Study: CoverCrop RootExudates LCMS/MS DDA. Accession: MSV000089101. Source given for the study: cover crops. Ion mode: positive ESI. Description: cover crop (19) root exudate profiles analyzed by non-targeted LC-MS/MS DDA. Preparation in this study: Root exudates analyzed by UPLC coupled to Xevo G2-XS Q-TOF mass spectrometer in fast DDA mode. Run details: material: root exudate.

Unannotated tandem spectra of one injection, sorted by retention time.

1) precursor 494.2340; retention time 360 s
89.062 25
114.091 38
141.069 32
149.021 38
159.049 26
185.970 38
205.052 38
228.169 38
239.169 29
251.132 45
267.114 24
274.225 47
285.215 32
307.167 30
307.193 24
333.276 33
345.225 31
352.161 27
354.281 25
368.173 26
372.191 34
375.056 24
387.111 24
403.271 32
413.263 33
422.239 27
427.275 27
428.206 27
433.254 32
449.237 39
453.215 47
453.736 34
459.367 25
465.247 24
494.231 100

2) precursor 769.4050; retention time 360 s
99.046 39
199.129 67
306.115 53
337.077 38
396.168 55
401.212 38
413.140 44
423.218 41
447.112 52
455.499 36
461.220 100
506.314 38
531.170 59
562.763 94
567.280 47
598.138 38
598.503 41
613.467 39
619.317 48
629.291 44
657.075 38
659.183 36
670.250 42
702.692 36
703.249 77
733.345 44
736.533 67
742.654 42
751.462 38
752.415 36
760.349 53
761.543 34

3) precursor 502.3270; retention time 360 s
89.061 10
100.079 14
114.094 14
133.083 14
142.124 56
177.113 16
206.023 15
224.204 11
229.147 14
231.137 17
238.120 31
242.212 100
243.138 17
256.210 11
259.151 34
259.794 35
263.120 15
277.102 12
329.089 13
339.066 12
339.105 14
347.668 12
376.197 12
388.262 32
388.276 50
395.769 12
404.163 13
404.216 26
430.109 10
446.336 14
459.913 15
465.174 11
468.215 10
481.084 11
484.366 17

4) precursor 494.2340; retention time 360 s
114.091 77
115.100 49
140.070 41
146.092 40
153.054 62
154.061 33
169.112 30
177.116 52
183.041 34
193.046 38
196.172 62
264.029 31
269.084 31
281.117 38
291.139 37
327.194 33
331.745 43
339.276 37
360.174 59
361.246 33
366.174 60
366.740 39
368.682 35
389.090 32
394.364 51
409.175 46
426.345 100
435.211 30
453.229 84
459.321 40
461.285 33
477.240 30
477.346 40

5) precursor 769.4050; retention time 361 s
137.063 47
190.092 56
339.211 34
404.263 74
408.202 37
444.318 37
479.530 51
506.248 41
532.277 34
551.250 44
567.252 44
570.602 41
595.091 44
640.944 36
646.977 36
651.259 44
665.006 34
689.338 86
724.298 37
731.577 34
737.863 91
739.334 51
754.036 90
754.393 36
754.473 39
761.079 99
761.376 40
761.830 100

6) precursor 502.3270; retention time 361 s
83.088 9
112.111 13
142.123 100
170.157 12
186.103 8
204.979 9
207.069 11
220.191 29
224.134 8
232.981 16
242.210 15
247.154 11
257.191 8
265.201 9
266.230 11
287.712 8
303.129 12
339.379 11
342.153 10
363.157 8
376.739 14
382.113 10
388.270 63
402.250 9
406.233 9
417.835 10
420.159 13
429.099 8
434.318 13
450.795 8
453.791 11
461.214 13
464.198 11
481.873 21
484.370 21
485.204 19

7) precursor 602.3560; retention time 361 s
89.060 10
90.074 4
125.095 3
133.089 15
134.093 4
149.032 4
177.119 5
189.174 3
215.127 100
215.137 38
216.132 17
257.153 6
259.155 18
259.168 6
260.160 4
303.056 4
303.181 28
304.177 3
304.198 4
347.196 4
347.209 14
366.152 4
381.165 4
391.235 9
392.242 5
417.324 4
433.322 3
454.820 3
469.102 5
479.285 4
506.328 3
523.291 3
566.405 3
567.348 16
567.381 3
585.917 3

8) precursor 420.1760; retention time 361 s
88.117 41
100.076 28
107.082 38
109.096 34
114.090 100
123.085 33
151.034 33
157.103 26
169.108 24
174.138 26
183.053 26
183.122 31
199.150 48
215.179 31
229.206 47
274.111 27
279.210 30
280.220 32
285.252 48
292.100 38
297.010 36
301.921 31
303.163 37
320.229 25
321.070 26
328.112 30
333.177 26
347.161 28
349.254 26
359.183 26
375.225 30
384.053 36
402.233 37
402.317 33

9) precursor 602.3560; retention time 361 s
149.026 4
211.149 5
215.129 100
216.130 12
216.141 11
241.148 4
259.148 9
259.159 14
303.180 32
304.185 8
314.293 4
324.768 6
330.732 7
337.730 5
347.204 11
365.143 4
391.243 9
392.232 9
393.216 5
401.212 4
406.289 6
424.991 4
426.284 5
471.210 4
473.357 4
480.306 5
507.382 4
523.351 4
529.413 5
531.333 4
531.414 10
561.094 4
563.707 6
567.340 24
586.399 4
602.349 7

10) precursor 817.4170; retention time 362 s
133.092 1
201.114 1
243.096 2
245.120 1
253.145 1
459.204 1
524.170 1
532.227 1
535.290 1
575.294 1
604.101 1
627.373 1
645.314 1
646.633 1
650.922 1
659.049 2
709.465 1
729.344 1
741.301 1
751.081 1
773.320 1
774.369 2
787.407 1
791.848 1
799.159 1
799.406 1
800.386 1
800.963 1
809.098 1
809.553 1
817.419 100

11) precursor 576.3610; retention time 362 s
130.037 43
168.139 53
220.149 51
250.174 52
263.039 40
279.858 41
289.163 72
289.966 67
325.256 44
326.248 44
335.068 40
367.275 49
368.293 65
369.250 72
374.206 100
426.110 60
437.085 44
441.240 44
444.259 71
448.288 44
450.246 67
469.223 43
499.396 79
513.361 47
518.176 92
547.892 52
568.801 51

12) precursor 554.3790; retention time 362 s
113.104 35
114.092 100
155.130 22
210.149 66
220.186 25
227.168 27
228.159 53
228.170 38
229.161 30
242.141 26
245.184 37
245.195 23
268.214 51
322.252 31
325.268 30
334.200 23
341.243 44
352.792 34
369.282 24
392.302 27
397.286 37
397.302 35
398.211 22
409.334 30
415.829 26
425.312 25
481.862 60
482.371 30
482.870 74
492.396 59
520.910 26
545.384 26
545.402 32
545.901 33
546.295 24
554.382 35

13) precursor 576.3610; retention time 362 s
114.086 42
115.088 26
149.070 35
167.070 42
212.041 25
218.084 28
238.184 25
249.200 36
271.255 25
275.208 26
304.171 34
311.185 38
315.217 86
316.976 24
338.225 34
340.256 45
381.164 51
382.243 24
385.198 44
420.229 25
442.666 24
443.717 31
461.317 25
485.274 24
493.739 29
503.352 33
512.387 100
536.166 25
536.177 50
558.353 24
568.306 44

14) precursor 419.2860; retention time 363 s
110.069 26
114.092 100
119.082 44
125.107 80
135.085 41
139.111 40
147.094 34
148.128 30
151.039 96
159.005 34
175.144 38
179.151 28
189.135 27
192.095 36
202.007 25
210.051 42
265.106 28
266.210 31
267.216 29
277.079 34
282.136 39
292.174 25
305.098 31
319.087 45
319.144 28
324.248 34
333.284 63
333.786 33
336.040 39
337.157 28
337.220 34
341.212 26
365.069 25
401.195 28
401.217 25
409.279 26

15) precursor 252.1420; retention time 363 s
77.040 23
81.037 9
91.052 10
93.073 10
97.070 22
105.078 11
106.039 12
108.026 13
109.102 10
128.078 17
152.962 10
158.113 14
166.084 9
178.077 11
179.994 29
181.098 18
193.118 13
194.069 11
194.098 19
196.058 10
208.115 21
209.123 24
210.135 17
212.032 9
216.075 12
218.095 9
222.130 70
223.124 23
223.135 17
224.143 10
225.064 10
236.129 13
236.143 100
237.144 14
237.156 71
238.162 15

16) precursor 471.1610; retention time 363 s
93.074 21
133.088 15
147.111 14
149.025 24
163.148 34
173.131 49
191.154 21
195.062 20
207.063 15
213.071 25
213.089 38
231.185 18
236.964 25
241.128 18
247.160 22
257.205 17
259.214 21
281.090 33
281.103 85
291.133 14
299.109 41
321.133 17
333.234 16
352.795 22
367.135 31
367.147 14
368.138 22
385.149 23
409.316 28
417.316 16
435.332 25
435.349 15
440.210 24
453.336 100
453.358 41
454.338 34

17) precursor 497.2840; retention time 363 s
89.061 93
99.087 29
114.093 100
133.087 35
133.094 29
155.130 30
201.121 29
209.165 27
210.150 35
213.201 54
228.155 27
245.195 31
266.206 30
268.218 49
268.228 34
268.714 29
276.735 33
284.200 29
306.156 54
324.762 35
390.315 47
393.206 33
398.180 31
416.260 28
436.322 40
437.231 37
481.251 41
481.270 79
481.372 27

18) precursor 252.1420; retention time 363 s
69.035 8
84.960 8
95.085 10
119.088 8
121.106 8
124.992 9
135.116 16
136.064 13
138.058 7
146.022 9
148.047 13
149.097 8
150.987 8
169.105 8
169.973 8
170.099 16
170.112 12
181.099 23
182.096 12
185.042 9
195.104 17
202.895 8
208.109 13
208.120 15
210.128 20
219.081 15
222.127 22
222.140 14
224.143 14
225.054 12
236.142 65
236.153 75
237.148 100
237.162 21
238.060 8
238.150 12

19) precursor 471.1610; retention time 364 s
95.082 12
121.069 23
121.104 15
123.076 12
133.091 12
134.102 17
149.126 11
173.129 28
173.138 24
178.174 11
189.124 11
189.168 14
193.155 13
195.067 57
209.149 12
210.147 19
213.086 18
233.156 24
245.195 19
247.179 13
249.178 12
261.972 16
268.102 26
281.099 17
281.109 66
291.132 20
299.110 67
334.780 14
360.810 12
367.134 39
385.142 35
431.205 15
435.338 14
436.340 30
453.320 26
453.337 100

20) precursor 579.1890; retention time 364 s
89.062 14
114.092 4
133.089 3
149.024 100
150.023 3
151.120 3
193.049 23
207.064 5
213.200 5
237.073 3
237.081 10
273.089 3
276.210 5
281.103 23
285.135 6
313.053 3
352.157 4
387.163 3
397.308 10
397.374 3
432.312 3
437.240 3
441.858 3
443.806 14
451.361 3
473.138 19
480.178 3
502.344 3
511.310 3
520.358 4
533.328 3
545.388 7
548.350 3
562.137 3
564.873 4
579.194 5

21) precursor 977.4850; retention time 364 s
307.088 1
319.172 1
454.348 1
499.257 1
521.184 1
571.146 1
587.163 1
634.366 1
651.393 1
670.669 1
709.806 1
726.317 1
732.544 1
741.597 1
751.715 1
781.679 1
814.855 1
817.230 1
879.258 1
886.669 1
904.880 1
933.306 1
938.067 1
939.225 1
955.134 1
957.523 1
959.239 1
969.616 1
977.476 100

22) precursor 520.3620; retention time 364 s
114.088 65
114.094 100
115.094 25
196.174 54
210.145 29
210.161 70
245.204 48
246.205 30
246.215 50
275.209 41
310.916 26
318.223 38
342.266 28
345.077 25
353.291 42
358.776 25
361.301 30
363.662 55
364.124 25
383.164 46
388.295 26
422.166 34
422.310 34
424.328 25
428.173 34
439.172 28
472.032 92
474.883 38
476.337 50
477.772 48
480.211 36

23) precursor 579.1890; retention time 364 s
73.035 16
100.114 9
133.091 15
149.023 100
150.025 10
151.042 17
182.088 10
193.047 33
193.057 43
207.083 12
220.186 13
228.134 20
237.072 15
243.156 9
276.151 13
281.093 13
281.108 17
302.126 11
307.240 20
354.181 21
430.290 9
452.104 12
473.151 47
474.150 12
476.386 44
493.244 9
503.082 16
509.893 13
534.756 10
556.912 9
565.027 11
571.896 11

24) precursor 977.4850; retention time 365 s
129.052 1
249.181 1
339.091 1
364.210 1
381.274 1
427.270 1
507.144 1
515.216 1
517.221 1
554.009 1
576.638 1
577.317 1
602.407 1
660.173 1
671.791 1
724.777 1
735.212 1
755.639 1
760.016 1
773.201 1
802.303 1
817.238 2
880.410 2
884.189 1
888.978 3
896.435 1
913.757 1
931.699 1
944.295 1
944.457 1
946.079 2
952.940 1
959.234 1
960.503 1
960.570 3
977.472 100

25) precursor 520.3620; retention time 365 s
112.106 44
114.090 100
126.100 24
155.131 23
196.180 28
205.152 24
210.154 74
223.149 32
268.217 62
275.712 32
308.177 32
309.265 42
327.277 29
332.781 24
341.253 23
352.796 40
377.058 27
389.813 26
394.220 28
399.292 23
429.695 62
438.394 30
439.147 27
454.326 34
454.347 36
457.247 25
461.032 35
467.011 24
473.374 23
474.910 31
481.812 32
499.725 26

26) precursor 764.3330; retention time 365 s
159.093 3
251.081 6
269.094 100
270.088 4
270.102 14
398.162 6
399.157 2
416.158 7
416.177 4
417.150 3
417.165 4
500.204 4
515.232 33
516.233 10
518.219 3
560.252 19
561.263 6
764.343 14

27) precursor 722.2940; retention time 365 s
225.057 2
225.069 3
251.075 4
251.085 8
269.092 100
270.096 14
270.108 3
393.138 4
398.155 16
399.149 2
416.149 3
416.168 2
431.145 28
432.148 5
469.227 3
476.160 3
498.223 3
515.220 9
515.241 3
516.240 5
618.401 2
633.237 2
700.864 2

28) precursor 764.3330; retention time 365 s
159.091 5
225.064 2
249.127 3
251.081 4
269.094 100
270.088 3
270.096 8
388.167 2
398.144 7
398.156 10
399.167 5
416.168 9
417.142 4
417.164 7
433.746 4
434.177 3
442.341 2
497.216 3
497.232 8
500.189 5
500.209 3
515.226 27
516.218 3
516.233 8
516.254 3
518.195 3
560.252 24
561.235 2
561.261 6
561.283 3
647.278 2
648.272 4
665.278 3
728.529 4
736.329 6
746.330 5

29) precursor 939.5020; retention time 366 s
85.028 7
86.039 5
129.057 9
133.100 5
143.089 4
145.055 5
159.121 4
175.149 5
177.169 6
191.143 4
407.342 6
408.335 6
419.324 7
419.339 32
420.332 4
420.354 5
422.361 6
437.343 46
438.347 13
439.334 6
455.348 15
461.345 7
493.271 4
595.377 4
602.423 4
613.365 11
613.386 16
614.374 7
631.386 81
632.373 18
632.395 26
633.377 10
743.198 4
793.450 4
909.265 4
939.502 100

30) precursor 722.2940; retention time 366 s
225.071 5
251.082 10
258.128 4
269.092 100
270.099 13
298.199 3
398.145 11
398.162 6
403.815 2
416.156 3
416.179 4
417.164 3
426.326 2
431.143 14
432.155 8
470.371 3
487.254 2
491.193 2
515.237 8
515.258 4
516.230 3
516.241 8
537.410 2
544.290 5
560.246 2
657.479 3
674.336 4
686.885 2
700.900 3
702.511 3
704.287 3
714.542 3

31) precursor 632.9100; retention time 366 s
128.148 45
233.142 74
237.193 51
279.155 53
324.769 85
341.243 54
369.291 50
376.212 46
392.225 50
396.160 74
412.291 49
437.267 82
451.100 50
457.342 49
533.184 45
580.424 68
594.903 100
598.673 77
615.382 47
618.069 61
624.276 45

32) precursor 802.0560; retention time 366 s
391.155 1
531.445 2
559.415 1
583.251 1
593.233 2
600.462 1
657.761 1
679.717 2
758.306 1
780.375 1
802.060 100

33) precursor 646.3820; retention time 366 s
89.061 4
113.060 3
133.086 12
133.094 5
159.108 3
177.115 3
215.128 100
216.126 6
216.136 13
259.140 4
259.154 18
259.164 28
260.154 4
303.184 25
304.187 6
347.207 7
348.208 5
373.219 3
389.219 3
391.232 6
406.256 3
435.252 3
449.701 3
471.354 2
473.228 3
482.680 6
483.689 3
567.333 4
593.368 4
602.305 3
611.363 16
612.380 3
628.969 3
637.947 3
639.662 6
646.389 3

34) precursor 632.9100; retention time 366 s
219.173 56
228.162 82
383.201 55
456.984 55
466.310 66
483.321 51
534.212 59
536.368 49
554.779 49
560.423 55
564.327 49
568.898 100
573.437 95
586.775 93
605.323 86

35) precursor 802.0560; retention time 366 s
584.237 5
802.062 100

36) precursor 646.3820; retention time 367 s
89.057 3
89.064 4
133.087 11
133.094 6
177.116 7
215.128 100
216.131 2
216.139 3
228.164 3
259.155 22
260.155 3
263.218 3
285.166 2
303.180 31
329.211 3
347.204 13
348.210 2
367.243 3
373.232 3
389.227 3
391.233 9
407.089 3
435.257 5
455.351 4
479.275 2
499.217 3
546.279 3
567.348 4
594.393 2
610.381 2
611.365 26
612.362 6
612.386 2
629.149 2
629.378 2
646.380 8

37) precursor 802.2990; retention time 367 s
435.141 1
584.238 2
774.554 1
802.303 100

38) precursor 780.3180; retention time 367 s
202.050 7
237.091 8
269.095 71
330.142 10
399.164 23
417.182 11
445.174 7
470.246 20
481.201 7
481.215 13
488.252 13
498.240 100
499.241 18
499.565 12
509.199 11
515.230 34
516.245 47
526.232 45
527.233 17
544.237 96
544.273 11
545.225 8
545.259 8
560.258 32
561.271 12
663.252 17
717.299 9
734.316 23
735.319 10
744.304 18
752.312 12
752.342 18
753.336 15
762.314 59
763.312 26
780.327 28

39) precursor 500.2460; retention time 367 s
100.111 30
114.088 47
121.085 44
128.111 38
235.124 33
239.082 29
244.181 63
249.941 27
258.215 41
267.170 28
295.220 29
296.754 35
298.060 37
306.212 32
311.663 33
312.234 32
337.222 35
345.091 40
346.086 32
365.211 33
365.682 28
366.195 29
375.659 100
379.119 38
399.116 27
401.747 54
407.235 29
425.222 28
455.191 27
456.133 30
459.108 38
459.204 28
466.150 45
482.305 32
483.221 48
483.312 42

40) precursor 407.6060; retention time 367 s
96.082 11
98.095 13
100.116 12
105.072 8
113.100 11
114.091 100
114.098 15
132.103 12
134.097 9
154.126 18
155.131 11
156.072 11
182.161 14
196.179 16
196.187 8
199.070 8
209.169 7
210.158 14
212.183 20
217.162 12
222.151 8
256.995 8
270.152 10
276.248 23
320.355 11
320.673 8
322.269 13
341.259 8
349.212 9
361.803 12
365.248 9
369.764 8
389.217 13
389.235 60
390.231 25
391.221 14
